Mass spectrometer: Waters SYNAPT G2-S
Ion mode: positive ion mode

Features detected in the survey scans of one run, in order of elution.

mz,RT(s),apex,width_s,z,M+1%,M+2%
305.5771,148,2.8e3,29,-,-,-
757.1959,148,2.4e3,29,1,33,-
223.1074,148,2.3e3,29,-,-,-
828.1219,148,2.2e3,29,1,52,-
245.1599,148,1.9e3,20,-,-,-
835.1357,148,1.8e3,21,-,-,-
308.5695,148,1.6e3,16,-,-,-
389.0705,148,1.4e3,29,-,-,-
410.5895,148,1.0e3,21,-,-,-
839.2419,148,9.7e2,29,2,87,-
135.0032,148,7.6e2,20,-,-,-
274.0924,148,7.4e2,29,-,-,-
388.6094,148,7.1e2,21,-,-,-
144.9811,148,7.1e2,33,-,-,-
305.0820,148,6.7e2,24,-,-,-
388.0524,148,5.4e2,16,-,-,-
205.0018,148,4.9e2,24,-,-,-
153.0659,152,6.5e3,24,-,-,-
390.0934,152,5.1e3,29,2,43,-
819.1697,152,3.5e3,29,1,31,-
199.0586,152,2.3e3,20,-,-,-
361.0912,152,2.2e3,20,-,-,-
281.5664,152,1.7e3,25,-,-,-
313.0850,152,1.5e3,16,-,-,-
481.1526,152,1.0e3,20,-,-,-
256.0804,152,8.5e2,25,-,-,-
381.5891,152,6.5e2,16,-,-,-
268.9092,152,6.1e2,20,-,-,-
347.1548,152,6.0e2,16,-,-,-
392.0314,152,6.0e2,20,-,-,-
815.1604,152,5.8e2,25,-,-,-
214.9166,152,5.7e2,25,-,-,-
236.0774,155,8.2e3,16,-,-,-
439.0468,155,6.6e3,16,1,8,-
291.1038,155,6.1e3,29,-,-,-
445.0642,155,4.5e3,12,-,-,-
221.0180,155,2.6e3,42,-,-,-
127.0392,155,1.5e3,42,-,-,-
828.1090,155,1.4e3,20,-,-,-
362.0887,155,1.1e3,25,-,-,-
